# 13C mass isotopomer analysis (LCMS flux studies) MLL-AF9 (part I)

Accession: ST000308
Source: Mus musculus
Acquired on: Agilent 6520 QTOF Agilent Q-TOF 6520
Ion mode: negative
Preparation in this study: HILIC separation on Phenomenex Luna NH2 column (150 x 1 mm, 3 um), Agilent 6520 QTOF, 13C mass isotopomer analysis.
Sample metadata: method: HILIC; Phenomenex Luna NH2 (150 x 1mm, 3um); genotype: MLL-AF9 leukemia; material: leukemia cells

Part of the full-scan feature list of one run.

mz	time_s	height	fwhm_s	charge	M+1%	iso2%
422.106	964	1.3e3	14	-	-	-
374.142	964	1.3e3	21	-	-	-
502.248	964	1.3e3	10	-	-	-
129.018	965	2.1e3	8	-	-	-
415.176	965	1.6e3	23	-	-	-
559.277	965	1.5e3	11	-	-	-
431.173	965	1.3e3	15	-	-	-
810.736	966	4.9e3	9	3	124	-
588.074	966	4.7e3	9	1	23	-
608.047	966	2.7e3	7	-	-	-
515.280	966	2.2e3	29	-	-	-
607.796	966	2.0e3	10	2	86	-
422.163	966	1.9e3	7	-	-	-
545.276	966	1.7e3	15	-	-	-
276.049	966	1.3e3	28	-	-	-
845.360	966	1.2e3	8	1	57	-
329.921	967	3.2e3	27	-	-	-
140.916	967	3.0e3	11	-	-	-
521.110	967	3.0e3	27	-	-	-
198.953	967	1.7e3	32	-	-	-
823.380	967	1.4e3	11	3	90	-
460.225	967	1.3e3	34	-	-	-
275.934	967	1.2e3	24	-	-	-
327.031	968	2.1e3	42	-	-	-
444.129	968	2.1e3	25	-	-	-
517.261	968	2.0e3	19	-	-	-
489.270	968	1.9e3	34	-	-	-
313.908	968	1.9e3	21	-	-	-
289.088	968	1.5e3	9	-	-	-
285.097	968	1.3e3	50	-	-	-
331.104	969	2.7e3	24	-	-	-
195.033	969	2.3e3	39	-	-	-
444.236	969	1.7e3	18	-	-	-
316.062	969	1.3e3	22	-	-	-
365.029	969	1.3e3	22	-	-	-
471.255	969	1.2e3	23	-	-	-
331.917	970	3.1e3	20	-	-	-
486.248	970	1.7e3	65	-	-	-
502.256	970	1.5e3	15	-	-	-
732.341	970	1.2e3	8	1	48	-
336.897	971	2.9e3	32	1	24	27
503.270	971	2.7e3	32	-	-	-
520.111	971	2.1e3	24	-	-	-
270.938	971	1.6e3	12	-	-	-
330.077	972	1.7e3	11	-	-	-
311.909	972	1.6e3	25	-	-	-
214.911	972	1.6e3	33	-	-	-
531.276	972	1.5e3	21	-	-	-
431.179	972	1.4e3	7	-	-	-
380.904	973	2.8e3	25	-	-	-
388.129	973	2.6e3	26	-	-	-
617.239	973	2.2e3	326	-	-	-
513.294	973	1.8e3	38	-	-	-
379.908	973	1.6e3	19	-	-	-
458.219	973	1.5e3	10	-	-	-
474.224	973	1.4e3	17	-	-	-
399.050	973	1.4e3	19	-	-	-
422.108	973	1.4e3	7	-	-	-
260.918	974	4.7e3	32	-	-	-
649.093	974	2.1e3	9	1	34	-
472.246	974	2.0e3	23	-	-	-
423.096	974	1.7e3	8	-	-	-
317.097	974	1.4e3	8	-	-	-
333.104	974	1.2e3	10	-	-	-
347.083	975	2.0e3	12	-	-	-
141.017	975	1.4e3	5	-	-	-
519.263	975	1.2e3	24	-	-	-
210.931	976	2.5e3	41	-	-	-
633.126	976	2.1e3	9	1	40	-
304.061	976	1.9e3	15	-	-	-
136.935	976	1.7e3	61	-	-	-
488.265	976	1.5e3	47	-	-	-
235.180	976	1.3e3	34	-	-	-
272.089	977	2.5e3	11	-	-	-
505.266	977	1.3e3	17	-	-	-
136.931	978	1.7e3	7	-	-	-
421.102	979	1.5e3	11	-	-	-
472.242	979	1.2e3	27	-	-	-
1157.479	980	1.3e3	5	-	-	-
324.943	981	1.9e3	8	-	-	-
291.029	981	1.5e3	18	-	-	-
246.968	981	1.3e3	8	-	-	-
558.063	982	3.7e3	20	-	-	-
96.969	982	2.9e3	14	-	-	-
168.989	982	2.3e3	11	-	-	-
338.889	982	2.0e3	8	-	-	-
390.866	982	1.7e3	9	-	-	-
323.027	982	1.5e3	11	-	-	-
311.168	982	1.3e3	11	1	35	-
195.812	982	1.2e3	9	-	-	-
294.879	983	3.6e3	9	-	-	-
156.934	983	3.1e3	12	-	-	-
374.847	984	2.8e3	6	-	-	-
175.946	984	1.8e3	18	-	-	-
338.885	984	1.8e3	15	-	-	-
235.912	984	1.8e3	10	-	-	-
198.917	984	1.6e3	15	-	-	-
434.815	984	1.6e3	6	-	-	-
372.854	984	1.5e3	11	1	26	-
392.859	984	1.4e3	9	-	-	-
